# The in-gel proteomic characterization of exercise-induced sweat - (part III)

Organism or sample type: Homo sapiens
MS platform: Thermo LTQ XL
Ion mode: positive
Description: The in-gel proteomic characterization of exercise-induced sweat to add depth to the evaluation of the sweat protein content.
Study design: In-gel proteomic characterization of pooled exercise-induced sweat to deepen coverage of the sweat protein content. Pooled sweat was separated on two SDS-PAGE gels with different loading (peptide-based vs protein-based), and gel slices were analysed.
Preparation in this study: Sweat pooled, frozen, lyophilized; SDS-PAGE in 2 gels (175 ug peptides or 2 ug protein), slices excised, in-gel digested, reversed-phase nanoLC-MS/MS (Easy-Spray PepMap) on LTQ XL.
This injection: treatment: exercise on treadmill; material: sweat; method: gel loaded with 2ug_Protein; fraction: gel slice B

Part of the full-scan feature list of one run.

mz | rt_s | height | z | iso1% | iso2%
871.430 | 2640 | 3.6e4 | - | - | -
383.265 | 2640 | 3.6e4 | - | - | -
1000.465 | 2640 | 2.5e4 | - | - | -
930.151 | 2648 | 2.4e6 | 3 | 87 | -
929.984 | 2648 | 1.3e6 | 3 | 190 | -
1116.179 | 2648 | 6.0e5 | - | - | -
1116.379 | 2648 | 4.9e5 | - | - | -
929.817 | 2648 | 4.8e5 | - | - | -
1115.979 | 2648 | 4.5e5 | - | - | -
1116.579 | 2648 | 3.6e5 | - | - | -
1115.780 | 2648 | 3.6e5 | - | - | -
1114.834 | 2648 | 8.1e4 | - | - | -
1147.095 | 2648 | 6.8e4 | - | - | -
1115.084 | 2648 | 5.5e4 | 2 | 213 | -
1394.723 | 2648 | 5.4e4 | - | - | -
797.415 | 2648 | 5.3e4 | - | - | -
797.988 | 2648 | 5.2e4 | - | - | -
1016.540 | 2648 | 4.0e4 | 2 | 82 | -
787.948 | 2648 | 3.6e4 | - | - | -
1146.842 | 2648 | 3.4e4 | 2 | 151 | -
1147.594 | 2648 | 3.2e4 | - | - | -
1394.473 | 2648 | 2.8e4 | 2 | 143 | -
1039.807 | 2648 | 2.7e4 | - | - | -
961.094 | 2648 | 2.6e4 | - | - | -
797.558 | 2656 | 7.4e4 | - | - | -
802.409 | 2656 | 5.2e4 | - | - | -
797.702 | 2656 | 5.0e4 | - | - | -
797.845 | 2656 | 4.1e4 | - | - | -
1072.067 | 2656 | 2.3e4 | - | - | -
902.665 | 2664 | 8.9e4 | - | - | -
932.984 | 2664 | 6.3e4 | - | - | -
902.866 | 2664 | 4.3e4 | - | - | -
934.982 | 2664 | 3.6e4 | - | - | -
1131.084 | 2664 | 2.3e4 | - | - | -
934.814 | 2673 | 3.7e4 | 3 | 139 | -
935.317 | 2673 | 2.5e4 | 3 | 85 | -
1110.178 | 2681 | 2.8e5 | - | - | -
922.649 | 2681 | 2.1e5 | 3 | 146 | -
1107.370 | 2681 | 1.1e5 | - | - | -
920.147 | 2681 | 1.0e5 | 2 | 64 | -
921.980 | 2681 | 9.0e4 | 2 | 165 | -
920.477 | 2681 | 7.2e4 | 1 | 71 | -
1035.307 | 2681 | 7.1e4 | 1 | 84 | -
1107.174 | 2681 | 6.3e4 | - | - | -
936.987 | 2681 | 6.2e4 | - | - | -
919.645 | 2681 | 4.0e4 | 3 | 103 | -
710.838 | 2681 | 4.0e4 | 2 | 70 | -
936.822 | 2681 | 3.9e4 | 3 | 168 | -
1104.573 | 2681 | 2.7e4 | - | - | -
496.764 | 2681 | 2.4e4 | - | - | -
927.486 | 2688 | 8.6e6 | 3 | 96 | -
927.320 | 2688 | 5.2e6 | 3 | 171 | -
1112.981 | 2688 | 2.8e6 | - | - | -
1112.781 | 2688 | 2.8e6 | - | - | -
1113.181 | 2688 | 2.6e6 | - | - | -
1113.380 | 2688 | 1.8e6 | - | - | -
927.153 | 2688 | 1.7e6 | - | - | -
1112.581 | 2688 | 1.5e6 | - | - | -
924.483 | 2688 | 6.1e5 | 3 | 148 | -
1112.381 | 2688 | 5.5e5 | - | - | -
1142.845 | 2688 | 2.7e5 | 2 | 98 | -
1143.094 | 2688 | 2.6e5 | 2 | 76 | -
1110.583 | 2688 | 2.6e5 | 2 | 89 | -
878.436 | 2688 | 2.3e5 | 1 | 41 | -
779.952 | 2688 | 2.1e5 | 2 | 69 | -
924.317 | 2688 | 2.0e5 | - | - | -
1109.778 | 2688 | 1.9e5 | - | - | -
1390.724 | 2688 | 1.9e5 | - | - | -
1035.808 | 2688 | 1.8e5 | - | - | -
1008.543 | 2688 | 1.7e5 | 2 | 120 | -
1109.977 | 2688 | 1.6e5 | - | - | -
795.273 | 2688 | 1.5e5 | - | - | -
795.560 | 2688 | 1.5e5 | - | - | -
1035.558 | 2688 | 1.5e5 | 2 | 106 | -
795.131 | 2688 | 1.3e5 | - | - | -
779.367 | 2688 | 1.2e5 | 1 | 44 | -
1068.070 | 2688 | 1.2e5 | 1 | 23 | -
991.520 | 2688 | 1.1e5 | 1 | 52 | -
1096.583 | 2688 | 9.2e4 | 2 | 72 | -
1096.830 | 2688 | 9.0e4 | - | - | -
795.703 | 2688 | 8.2e4 | - | - | -
1142.594 | 2688 | 8.1e4 | - | - | -
921.814 | 2688 | 7.9e4 | 3 | 106 | -
1138.592 | 2688 | 7.2e4 | 2 | 181 | -
1067.819 | 2688 | 7.2e4 | 2 | 160 | -
1138.340 | 2688 | 7.2e4 | 2 | 152 | -
1117.179 | 2688 | 7.2e4 | - | - | -
922.314 | 2688 | 6.8e4 | - | - | -
972.979 | 2688 | 6.7e4 | - | - | -
914.880 | 2688 | 6.5e4 | - | - | -
1390.223 | 2688 | 6.4e4 | - | - | -
714.432 | 2688 | 6.4e4 | 2 | 96 | -
1106.974 | 2688 | 6.4e4 | 1 | 76 | -
886.956 | 2688 | 6.3e4 | - | - | -
1120.564 | 2688 | 6.1e4 | 1 | 66 | -
1144.244 | 2688 | 6.0e4 | 3 | 162 | -
973.230 | 2688 | 5.9e4 | - | - | -
560.784 | 2688 | 5.9e4 | 2 | 68 | -
1171.618 | 2688 | 5.8e4 | - | - | -
1115.333 | 2688 | 5.5e4 | - | - | -
931.483 | 2688 | 5.5e4 | - | - | -
1109.177 | 2688 | 5.4e4 | - | - | -
1000.998 | 2688 | 5.4e4 | - | - | -
894.509 | 2688 | 4.8e4 | - | - | -
1396.969 | 2688 | 4.8e4 | - | - | -
914.478 | 2688 | 4.6e4 | - | - | -
858.684 | 2688 | 4.6e4 | - | - | -
915.714 | 2688 | 4.3e4 | - | - | -
837.498 | 2688 | 4.2e4 | - | - | -
1065.087 | 2688 | 4.2e4 | - | - | -
886.706 | 2688 | 4.2e4 | 2 | 94 | -
967.275 | 2688 | 4.1e4 | - | - | -
758.414 | 2688 | 4.1e4 | - | - | -
1296.971 | 2688 | 3.9e4 | - | - | -
1396.219 | 2688 | 3.6e4 | - | - | -
1220.282 | 2688 | 3.6e4 | - | - | -
961.498 | 2688 | 3.5e4 | - | - | -
886.455 | 2688 | 3.4e4 | - | - | -
934.649 | 2688 | 3.2e4 | - | - | -
1000.750 | 2688 | 2.7e4 | - | - | -
937.892 | 2688 | 2.6e4 | - | - | -
1104.371 | 2688 | 2.4e4 | - | - | -
664.340 | 2688 | 2.4e4 | - | - | -
551.256 | 2688 | 2.3e4 | - | - | -
919.812 | 2688 | 2.2e4 | - | - | -
924.650 | 2695 | 6.8e5 | 3 | 105 | -
1109.376 | 2695 | 8.5e4 | - | - | -
820.394 | 2695 | 5.3e4 | 2 | 116 | -
917.973 | 2695 | 5.1e4 | 3 | 131 | -
1117.575 | 2695 | 4.6e4 | - | - | -
920.810 | 2695 | 4.4e4 | - | - | -
968.473 | 2695 | 4.0e4 | - | - | -
915.966 | 2695 | 3.7e4 | - | - | -
958.468 | 2695 | 3.6e4 | 3 | 90 | -
439.721 | 2695 | 3.5e4 | - | - | -
937.290 | 2695 | 3.3e4 | - | - | -
1145.245 | 2695 | 3.2e4 | - | - | -
390.187 | 2695 | 3.1e4 | - | - | -
888.868 | 2695 | 3.0e4 | - | - | -
933.316 | 2695 | 2.9e4 | - | - | -
1170.864 | 2695 | 2.1e4 | - | - | -
1020.054 | 2703 | 3.9e5 | 2 | 96 | -
1116.780 | 2703 | 1.9e5 | - | - | -
1116.979 | 2703 | 1.4e5 | - | - | -
932.151 | 2703 | 8.8e4 | 3 | 114 | -
999.013 | 2703 | 8.8e4 | 2 | 112 | -
942.788 | 2703 | 7.8e4 | 3 | 119 | -
1031.551 | 2703 | 4.9e4 | - | - | -
858.434 | 2703 | 4.4e4 | 2 | 122 | -
1144.910 | 2703 | 4.3e4 | - | - | -
933.976 | 2703 | 3.4e4 | - | - | -
882.455 | 2703 | 3.1e4 | - | - | -
917.479 | 2703 | 2.3e4 | 3 | 206 | -
1391.224 | 2711 | 2.0e5 | - | - | -
1391.475 | 2711 | 1.9e5 | - | - | -
1109.576 | 2711 | 1.3e5 | - | - | -
1117.377 | 2711 | 9.2e4 | - | - | -
1391.976 | 2711 | 7.5e4 | - | - | -
1110.979 | 2711 | 4.3e4 | - | - | -
931.983 | 2711 | 4.1e4 | 3 | 199 | -
920.983 | 2711 | 3.6e4 | - | - | -
846.916 | 2711 | 3.4e4 | - | - | -
933.685 | 2711 | 2.5e4 | - | - | -
921.144 | 2711 | 2.4e4 | - | - | -
1104.772 | 2711 | 2.3e4 | - | - | -
802.078 | 2711 | 2.0e4 | - | - | -
1127.328 | 2720 | 2.7e4 | - | - | -
1122.378 | 2720 | 2.4e4 | - | - | -
882.702 | 2720 | 2.2e4 | - | - | -
949.655 | 2720 | 2.1e4 | - | - | -
1113.581 | 2728 | 1.2e6 | - | - | -
1113.781 | 2728 | 7.8e5 | - | - | -
928.652 | 2728 | 4.4e5 | - | - | -
1110.376 | 2728 | 2.0e5 | - | - | -
928.818 | 2728 | 1.9e5 | - | - | -
1086.051 | 2728 | 1.8e5 | 1 | 69 | 12
1111.335 | 2728 | 1.8e5 | - | - | -
1107.576 | 2728 | 9.1e4 | - | - | -
1391.725 | 2728 | 8.5e4 | - | - | -
1111.835 | 2728 | 8.1e4 | - | - | -
1001.501 | 2728 | 7.4e4 | - | - | -
1107.775 | 2728 | 6.2e4 | - | - | -
1120.768 | 2728 | 4.2e4 | - | - | -
1144.344 | 2728 | 4.0e4 | - | - | -
889.070 | 2728 | 3.5e4 | - | - | -
918.475 | 2728 | 3.1e4 | 1 | 73 | -
793.126 | 2728 | 2.7e4 | - | - | -
1297.303 | 2728 | 2.7e4 | - | - | -
800.837 | 2728 | 2.6e4 | - | - | -
880.441 | 2728 | 2.5e4 | - | - | -
889.269 | 2728 | 2.2e4 | - | - | -
928.318 | 2736 | 1.8e6 | 1 | 1 | -
928.485 | 2736 | 8.1e5 | 1 | 2 | -
1113.981 | 2736 | 3.3e5 | - | - | -
1111.586 | 2736 | 1.3e5 | - | - | -
1067.352 | 2736 | 7.8e4 | - | - | -
928.985 | 2736 | 6.0e4 | - | - | -
1068.568 | 2736 | 5.8e4 | - | - | -
1001.752 | 2736 | 4.3e4 | - | - | -
1004.545 | 2736 | 4.0e4 | - | - | -
